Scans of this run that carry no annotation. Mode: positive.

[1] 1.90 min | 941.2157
SMALL (below 25%) at m/z 303.051, 641.191, 493.150, 337.203, 281.107, 291.044, 413.061.
LARGE (above 25% of base peak) at m/z 639.188, 177.054, 640.193.

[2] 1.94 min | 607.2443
LARGE (above 25% of base peak) at m/z 222.108, 339.217, 417.172, 340.224, 213.071, 588.196.

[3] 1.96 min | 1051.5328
LARGE (above 25% of base peak) at m/z 1032.559, 162.128, 273.220, 1049.547, 255.214, 140.104, 622.046, 177.052, 1048.569, 432.353.

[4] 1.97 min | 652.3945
SMALL (below 25%) at m/z 545.346, 435.272, 634.383, 273.223, 575.378, 161.128.
LARGE (above 25% of base peak) at m/z 592.387, 255.211, 593.391, 574.374.

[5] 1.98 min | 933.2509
SMALL (below 25%) at m/z 288.057, 167.032, 321.092, 275.092, 97.029, 303.084, 177.053.
LARGE (above 25% of base peak) at m/z 287.054, 207.065.

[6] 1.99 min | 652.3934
SMALL (below 25%) at m/z 545.347, 435.276, 161.131, 546.351, 594.385, 575.377.
LARGE (above 25% of base peak) at m/z 592.387, 255.210, 593.387, 574.372.

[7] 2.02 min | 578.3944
SMALL (below 25%) at m/z 435.273, 256.215, 561.395, 273.221, 147.115, 126.129.
LARGE (above 25% of base peak) at m/z 255.210, 560.394, 161.130, 576.392.

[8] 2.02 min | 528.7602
SMALL (below 25%) at m/z 479.134.
LARGE (above 25% of base peak) at m/z 416.352, 161.132, 457.204, 519.768, 255.209, 457.706, 417.353, 145.049, 520.263.

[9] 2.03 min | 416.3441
SMALL (below 25%) at m/z 147.115, 274.223, 399.344, 162.134, 256.215, 114.091.
LARGE (above 25% of base peak) at m/z 273.222, 161.131, 255.209, 398.339.

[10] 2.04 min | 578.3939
SMALL (below 25%) at m/z 256.214, 561.398, 273.222, 435.276, 576.388, 114.090, 147.115.
LARGE (above 25% of base peak) at m/z 255.210, 560.395, 161.131.

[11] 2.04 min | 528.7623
SMALL (below 25%) at m/z 520.266.
LARGE (above 25% of base peak) at m/z 416.353, 161.131, 457.207, 519.768, 255.211, 145.049, 479.136, 417.356, 457.711.

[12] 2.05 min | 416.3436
SMALL (below 25%) at m/z 256.217, 147.116, 126.124, 107.084.
LARGE (above 25% of base peak) at m/z 161.132, 273.223, 398.345, 255.209, 414.340, 399.340.

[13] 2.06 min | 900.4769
SMALL (below 25%) at m/z 127.043, 291.085, 396.322.
LARGE (above 25% of base peak) at m/z 287.055, 255.212, 414.334, 177.055, 145.046, 163.058, 303.051.

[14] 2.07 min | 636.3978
SMALL (below 25%) at m/z 547.368, 436.282, 618.389, 256.217, 578.391, 558.388.
LARGE (above 25% of base peak) at m/z 576.391, 255.212, 577.389, 435.271.

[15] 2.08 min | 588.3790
SMALL (below 25%) at m/z 97.027, 255.208.
LARGE (above 25% of base peak) at m/z 586.375, 568.364, 136.111, 134.095, 570.376, 558.018, 569.358, 253.192.

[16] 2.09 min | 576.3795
SMALL (below 25%) at m/z 161.130, 396.328, 414.335, 256.215, 435.271, 273.222, 142.122, 560.387, 147.119.
LARGE (above 25% of base peak) at m/z 255.210.

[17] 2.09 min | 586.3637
SMALL (below 25%) at m/z 134.097, 558.015, 157.101, 570.373, 406.312, 137.112.
LARGE (above 25% of base peak) at m/z 568.364, 136.111, 569.368, 253.197.

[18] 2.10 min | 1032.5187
LARGE (above 25% of base peak) at m/z 255.210, 414.339, 1029.510, 145.048, 273.221, 396.330, 163.061, 97.029, 415.340, 576.384.

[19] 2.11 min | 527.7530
SMALL (below 25%) at m/z 142.122, 479.132, 127.039, 415.342, 145.101.
LARGE (above 25% of base peak) at m/z 161.132, 457.204, 255.210, 414.333, 457.712.

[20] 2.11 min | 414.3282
SMALL (below 25%) at m/z 161.130, 107.085, 274.225, 173.132, 256.214, 396.327, 147.120.
LARGE (above 25% of base peak) at m/z 414.334, 273.219, 255.209.

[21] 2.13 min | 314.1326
SMALL (below 25%) at m/z 103.052, 149.056, 117.032, 146.029, 178.060, 147.042, 205.054.
LARGE (above 25% of base peak) at m/z 177.054, 145.027, 121.062.

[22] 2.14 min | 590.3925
SMALL (below 25%) at m/z 435.272.
LARGE (above 25% of base peak) at m/z 588.390, 255.208, 570.379, 590.400, 571.379, 136.111, 140.105, 161.131, 572.388.

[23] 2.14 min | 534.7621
SMALL (below 25%) at m/z 255.210, 525.253, 135.101, 524.762, 479.131.
LARGE (above 25% of base peak) at m/z 134.095, 140.105, 534.764, 136.109, 161.131.

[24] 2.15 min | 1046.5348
SMALL (below 25%) at m/z 273.222, 1026.538, 255.213, 1030.533, 145.048, 163.059, 136.111, 412.326.
LARGE (above 25% of base peak) at m/z 1044.538, 140.106.

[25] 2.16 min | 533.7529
SMALL (below 25%) at m/z 135.103, 457.207, 525.260, 159.114.
LARGE (above 25% of base peak) at m/z 134.095, 140.106, 136.111, 161.134, 524.757, 255.212.

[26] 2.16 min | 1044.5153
LARGE (above 25% of base peak) at m/z 140.105, 255.214, 1026.537, 603.072, 145.049, 1030.497, 1027.537, 394.315, 97.027, 303.048.

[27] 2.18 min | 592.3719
SMALL (below 25%) at m/z 161.133, 256.214, 147.115, 273.223, 575.377, 159.119.
LARGE (above 25% of base peak) at m/z 255.212, 140.105, 574.373, 435.273.

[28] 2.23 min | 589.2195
SMALL (below 25%) at m/z 307.114, 273.221, 161.133, 253.201, 147.116.
LARGE (above 25% of base peak) at m/z 306.110, 435.277, 255.212, 574.370, 140.106.

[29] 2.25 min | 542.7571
SMALL (below 25%) at m/z 145.102.
LARGE (above 25% of base peak) at m/z 414.334, 253.195, 509.146, 127.037, 157.104, 161.130, 159.114, 109.100, 415.335.

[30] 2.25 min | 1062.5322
SMALL (below 25%) at m/z 1028.501, 325.111, 284.132, 253.192.
LARGE (above 25% of base peak) at m/z 414.338, 396.322, 576.394, 145.048, 163.060, 415.343.

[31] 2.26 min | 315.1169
SMALL (below 25%) at m/z 145.063, 134.069, 107.047, 105.069, 146.068, 279.101, 161.061, 149.059.
LARGE (above 25% of base peak) at m/z 133.063, 123.042.

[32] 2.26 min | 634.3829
SMALL (below 25%) at m/z 545.347, 271.204, 149.094, 433.257, 616.385, 576.380, 254.199.
LARGE (above 25% of base peak) at m/z 574.373, 253.195, 575.376.

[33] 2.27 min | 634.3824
SMALL (below 25%) at m/z 545.346, 271.205, 149.095, 433.258, 616.385, 157.100, 254.198.
LARGE (above 25% of base peak) at m/z 574.373, 253.195, 575.377.

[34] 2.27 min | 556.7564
SMALL (below 25%) at m/z 527.758, 456.700, 157.100, 131.084, 412.320.
LARGE (above 25% of base peak) at m/z 526.755, 527.258, 456.198, 253.195, 149.096.

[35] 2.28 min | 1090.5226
SMALL (below 25%) at m/z 253.194, 1032.525, 145.047, 163.059, 271.203, 365.285, 149.096, 412.321.
LARGE (above 25% of base peak) at m/z 1030.522, 1031.528.

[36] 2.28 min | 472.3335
SMALL (below 25%) at m/z 273.221, 272.208, 414.335, 472.337.
LARGE (above 25% of base peak) at m/z 412.320, 271.205, 253.194, 413.320, 383.293, 149.094.

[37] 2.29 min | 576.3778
SMALL (below 25%) at m/z 271.205, 254.198, 147.115, 114.090, 126.127, 159.116.
LARGE (above 25% of base peak) at m/z 253.194, 558.378, 559.381, 157.100.

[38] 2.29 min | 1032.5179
SMALL (below 25%) at m/z 253.194, 145.048, 163.059, 397.329, 271.205, 577.395.
LARGE (above 25% of base peak) at m/z 414.336, 396.326, 576.389, 415.339.

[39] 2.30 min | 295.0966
SMALL (below 25%) at m/z 109.027, 145.048, 98.031, 103.036, 163.036, 133.048.
LARGE (above 25% of base peak) at m/z 97.026, 115.037, 85.027, 127.036.

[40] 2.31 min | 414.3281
SMALL (below 25%) at m/z 397.328, 159.116, 147.115, 175.110, 254.199, 273.219.
LARGE (above 25% of base peak) at m/z 253.195, 396.326, 271.205, 157.101.

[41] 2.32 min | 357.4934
SMALL (below 25%) at m/z 158.998, 261.030, 345.048, 157.099.
LARGE (above 25% of base peak) at m/z 237.027, 201.007, 219.022, 279.037, 159.116, 253.194.

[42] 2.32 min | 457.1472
SMALL (below 25%) at m/z 163.059, 109.026, 133.048, 241.071, 229.048.
LARGE (above 25% of base peak) at m/z 145.048, 115.037, 127.038, 97.026, 85.026.

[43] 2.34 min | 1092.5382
SMALL (below 25%) at m/z 1034.544, 163.059, 255.210, 273.221, 145.048, 149.095.
LARGE (above 25% of base peak) at m/z 1032.537, 1033.541.

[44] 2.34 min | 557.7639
SMALL (below 25%) at m/z 161.131, 528.765, 149.095, 255.211, 519.253, 518.758.
LARGE (above 25% of base peak) at m/z 527.763, 457.206, 528.265, 457.708.

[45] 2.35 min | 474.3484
SMALL (below 25%) at m/z 415.339, 385.310, 149.094, 274.224, 396.325, 163.111.
LARGE (above 25% of base peak) at m/z 273.220, 414.336, 255.210, 161.131.

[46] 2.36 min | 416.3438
SMALL (below 25%) at m/z 274.224, 147.116, 256.214, 162.135, 159.116.
LARGE (above 25% of base peak) at m/z 161.132, 273.221, 398.341, 255.210, 399.343.

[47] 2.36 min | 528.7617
SMALL (below 25%) at m/z 358.171, 520.767.
LARGE (above 25% of base peak) at m/z 519.766, 457.206, 416.352, 520.267, 161.132, 457.708, 255.211, 417.356.

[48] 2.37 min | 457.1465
SMALL (below 25%) at m/z 133.048, 109.027, 163.060, 241.071, 99.043.
LARGE (above 25% of base peak) at m/z 145.048, 97.027, 115.038, 127.038, 85.027.

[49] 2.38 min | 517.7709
SMALL (below 25%) at m/z 255.210, 145.048, 273.221, 161.131, 97.027, 127.038, 418.358, 115.038.
LARGE (above 25% of base peak) at m/z 416.352, 417.355.

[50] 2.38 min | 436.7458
SMALL (below 25%) at m/z 273.220, 161.131, 255.211, 398.340, 418.359.
LARGE (above 25% of base peak) at m/z 416.352, 417.355.

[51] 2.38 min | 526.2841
SMALL (below 25%) at m/z 145.048, 520.765.
LARGE (above 25% of base peak) at m/z 416.352, 519.766, 457.206, 520.266, 161.132, 255.210, 457.708, 417.356.

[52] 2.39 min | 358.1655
LARGE (above 25% of base peak) at m/z 161.131, 237.028, 219.017, 201.007, 279.038, 255.211, 158.995, 261.029, 98.974, 273.221.

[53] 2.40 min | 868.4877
LARGE (above 25% of base peak) at m/z 866.488, 416.349.

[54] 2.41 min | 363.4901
SMALL (below 25%) at m/z 198.969, 316.265.
LARGE (above 25% of base peak) at m/z 234.990, 277.000, 161.132, 255.208, 216.980, 313.001, 186.968, 174.969.

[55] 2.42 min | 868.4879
LARGE (above 25% of base peak) at m/z 866.488.

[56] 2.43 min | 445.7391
SMALL (below 25%) at m/z 399.344, 428.312, 445.739, 207.051, 251.085, 161.131, 181.037.
LARGE (above 25% of base peak) at m/z 430.329, 398.341, 233.069.

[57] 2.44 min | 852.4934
LARGE (above 25% of base peak) at m/z 850.495.

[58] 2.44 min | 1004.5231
SMALL (below 25%) at m/z 1002.533.
LARGE (above 25% of base peak) at m/z 416.351, 578.400, 273.218, 295.099, 435.277, 398.340, 255.212, 417.356, 259.080.

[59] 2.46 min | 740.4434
SMALL (below 25%) at m/z 723.449, 145.048, 161.132, 273.223, 114.090, 597.322, 127.036.
LARGE (above 25% of base peak) at m/z 255.211, 722.446, 256.214.

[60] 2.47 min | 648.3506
SMALL (below 25%) at m/z 188.100, 646.349, 89.058, 611.315, 232.128, 613.344.
LARGE (above 25% of base peak) at m/z 133.085, 177.110, 144.078, 645.367.

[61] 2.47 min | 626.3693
SMALL (below 25%) at m/z 541.012, 468.249, 622.027, 478.988, 559.019.
LARGE (above 25% of base peak) at m/z 623.032, 624.036.

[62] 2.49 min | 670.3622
SMALL (below 25%) at m/z 622.032, 188.100.
LARGE (above 25% of base peak) at m/z 133.085, 177.110, 667.363, 144.076, 221.137, 89.058, 667.864, 166.089.

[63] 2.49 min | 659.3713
SMALL (below 25%) at m/z 89.058, 221.139, 87.043, 602.017, 178.114, 134.089, 419.228, 309.190.
LARGE (above 25% of base peak) at m/z 133.085, 177.113.

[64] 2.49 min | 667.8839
SMALL (below 25%) at m/z 166.088, 89.058, 463.094, 435.223, 623.038.
LARGE (above 25% of base peak) at m/z 133.085, 177.113, 622.027, 221.141, 188.100.

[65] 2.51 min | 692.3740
LARGE (above 25% of base peak) at m/z 133.083, 177.111, 221.138, 689.382, 188.103, 144.078, 690.380, 89.058, 166.088, 689.880.

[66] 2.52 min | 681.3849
SMALL (below 25%) at m/z 117.091, 179.070, 144.076, 623.204.
LARGE (above 25% of base peak) at m/z 133.084, 221.080, 177.111, 207.065, 89.059, 221.138.

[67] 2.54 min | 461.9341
SMALL (below 25%) at m/z 87.042, 102.068, 251.079, 221.140, 233.075, 239.147, 144.077.
LARGE (above 25% of base peak) at m/z 133.086, 89.057, 177.112.

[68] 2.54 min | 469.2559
SMALL (below 25%) at m/z 393.208, 251.084, 199.090, 349.181, 102.068, 221.141, 134.088.
LARGE (above 25% of base peak) at m/z 133.084, 177.112, 89.056.

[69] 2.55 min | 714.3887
SMALL (below 25%) at m/z 207.065, 252.095, 89.059, 144.078, 221.137, 175.037, 711.387.
LARGE (above 25% of base peak) at m/z 251.091, 133.085, 177.111.

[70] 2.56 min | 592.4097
SMALL (below 25%) at m/z 574.407, 255.209, 471.266, 575.416, 344.173, 166.083, 140.141, 161.131.
LARGE (above 25% of base peak) at m/z 470.265, 345.181.

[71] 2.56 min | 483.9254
SMALL (below 25%) at m/z 349.182, 134.089, 221.134, 287.148.
LARGE (above 25% of base peak) at m/z 133.084, 177.111, 437.233, 89.058, 393.211, 481.258.

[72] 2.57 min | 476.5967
SMALL (below 25%) at m/z 283.172, 90.060, 414.342, 124.077, 115.075, 134.085, 133.052.
LARGE (above 25% of base peak) at m/z 133.084, 89.058, 177.112.

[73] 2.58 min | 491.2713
SMALL (below 25%) at m/z 233.070, 207.052, 251.077, 196.083, 152.062, 393.205.
LARGE (above 25% of base peak) at m/z 133.085, 177.111, 89.057, 221.139.

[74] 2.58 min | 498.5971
SMALL (below 25%) at m/z 89.058, 277.096, 321.120, 221.136, 496.601.
LARGE (above 25% of base peak) at m/z 133.084, 177.112, 481.263, 251.079, 437.234.

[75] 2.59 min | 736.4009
SMALL (below 25%) at m/z 89.057, 221.141, 131.069, 124.081, 87.043, 175.095, 199.123, 102.067.
LARGE (above 25% of base peak) at m/z 133.084, 177.111.

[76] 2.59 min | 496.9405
SMALL (below 25%) at m/z 437.234, 393.211, 251.079, 349.184, 138.030, 419.226.
LARGE (above 25% of base peak) at m/z 133.084, 177.111, 89.056, 481.261.

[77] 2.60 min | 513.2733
SMALL (below 25%) at m/z 511.276, 233.069.
LARGE (above 25% of base peak) at m/z 133.085, 177.111, 251.081, 89.058, 277.095, 207.052, 221.137, 511.609.

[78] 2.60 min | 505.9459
SMALL (below 25%) at m/z 221.135, 251.080, 134.089, 277.097, 416.347, 349.186, 481.259.
LARGE (above 25% of base peak) at m/z 133.084, 177.110, 89.060.

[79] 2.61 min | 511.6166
SMALL (below 25%) at m/z 437.235, 416.352, 102.067, 89.058, 393.208, 481.261, 349.180, 221.139.
LARGE (above 25% of base peak) at m/z 133.085, 177.112.

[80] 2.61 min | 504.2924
SMALL (below 25%) at m/z 87.041, 102.066, 131.070, 124.081, 239.150, 115.075, 481.258.
LARGE (above 25% of base peak) at m/z 133.084, 177.111, 89.059.

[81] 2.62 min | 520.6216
SMALL (below 25%) at m/z 188.104, 166.091, 174.072, 251.083, 196.084, 481.261.
LARGE (above 25% of base peak) at m/z 133.085, 177.112, 89.059, 221.139.

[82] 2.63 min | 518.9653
SMALL (below 25%) at m/z 89.059, 221.139, 416.348, 196.083, 481.262, 134.088, 283.171, 199.094.
LARGE (above 25% of base peak) at m/z 133.085, 177.110.

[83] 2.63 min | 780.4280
SMALL (below 25%) at m/z 221.136, 175.096, 146.090, 131.070, 265.163, 178.114.
LARGE (above 25% of base peak) at m/z 133.085, 177.111, 207.063, 89.057.

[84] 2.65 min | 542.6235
SMALL (below 25%) at m/z 510.332, 221.139, 166.089.
LARGE (above 25% of base peak) at m/z 542.632, 133.084, 177.111, 156.076, 540.629, 540.961, 144.077.

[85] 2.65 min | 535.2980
SMALL (below 25%) at m/z 221.139, 89.058, 134.086, 102.069, 87.041, 251.083, 188.101, 177.054.
LARGE (above 25% of base peak) at m/z 133.084, 177.111.

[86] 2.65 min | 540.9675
SMALL (below 25%) at m/z 221.138, 144.077, 437.236, 525.287, 393.209, 102.067, 134.089.
LARGE (above 25% of base peak) at m/z 133.085, 177.112, 89.058.

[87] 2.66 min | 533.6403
SMALL (below 25%) at m/z 302.990, 221.139, 348.976, 102.068, 117.090, 87.042, 134.088.
LARGE (above 25% of base peak) at m/z 133.084, 177.111, 89.058.

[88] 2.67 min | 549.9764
SMALL (below 25%) at m/z 89.058, 221.139, 102.066, 144.076, 131.068, 134.088, 117.088, 174.070.
LARGE (above 25% of base peak) at m/z 133.084, 177.111.

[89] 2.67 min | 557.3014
SMALL (below 25%) at m/z 89.059, 144.075, 221.137, 525.289, 481.257, 102.065, 393.206.
LARGE (above 25% of base peak) at m/z 133.085, 177.111, 557.309.

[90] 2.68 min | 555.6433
SMALL (below 25%) at m/z 89.058, 144.076, 221.138, 437.239, 146.094, 525.289, 481.267, 102.066.
LARGE (above 25% of base peak) at m/z 133.085, 177.111.

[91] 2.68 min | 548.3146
SMALL (below 25%) at m/z 89.058, 156.077, 221.139, 134.091, 113.060, 102.067, 110.069, 124.082.
LARGE (above 25% of base peak) at m/z 133.084, 177.112.

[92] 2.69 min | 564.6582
SMALL (below 25%) at m/z 221.136, 102.066, 87.042, 428.152, 124.078, 178.116, 121.062.
LARGE (above 25% of base peak) at m/z 133.085, 177.111, 89.058.

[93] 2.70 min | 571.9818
SMALL (below 25%) at m/z 89.059, 221.138, 144.076, 570.315, 525.282, 481.261, 393.208.
LARGE (above 25% of base peak) at m/z 133.084, 177.111, 571.982.

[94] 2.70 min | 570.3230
SMALL (below 25%) at m/z 525.287, 221.137, 481.263, 146.093, 188.101, 144.075, 102.067.
LARGE (above 25% of base peak) at m/z 133.085, 177.111, 89.058.

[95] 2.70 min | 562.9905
SMALL (below 25%) at m/z 102.068, 121.063, 221.137, 134.085, 175.094, 428.145, 87.044.
LARGE (above 25% of base peak) at m/z 133.085, 177.111, 89.058.

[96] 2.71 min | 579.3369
SMALL (below 25%) at m/z 221.136, 255.209, 87.044, 102.066, 188.100, 560.399, 117.090.
LARGE (above 25% of base peak) at m/z 133.085, 177.111, 89.058.

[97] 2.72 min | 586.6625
SMALL (below 25%) at m/z 393.209, 221.138, 586.660, 558.016, 102.067, 525.288.
LARGE (above 25% of base peak) at m/z 133.084, 177.112, 144.077, 89.058.

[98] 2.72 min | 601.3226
SMALL (below 25%) at m/z 221.139, 102.066, 124.082.
LARGE (above 25% of base peak) at m/z 133.085, 177.112, 599.331, 166.089, 144.077, 599.664, 188.102.

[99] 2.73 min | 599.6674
SMALL (below 25%) at m/z 188.103, 89.056, 146.092, 166.093, 437.236, 481.260.
LARGE (above 25% of base peak) at m/z 133.085, 177.112, 144.076, 221.137.

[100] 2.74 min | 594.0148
SMALL (below 25%) at m/z 221.135, 239.148, 87.043, 131.071, 124.080, 300.184, 134.089.
LARGE (above 25% of base peak) at m/z 133.085, 177.113, 89.058.

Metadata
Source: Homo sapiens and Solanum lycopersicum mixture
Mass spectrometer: maXis
Run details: extract: 70/30 methanol/water, SPE Oasis HLB; serum percent: 0; material: mixture of human serum (NIST SRM 1950), human fecal extracts and tomato seedling extract
Data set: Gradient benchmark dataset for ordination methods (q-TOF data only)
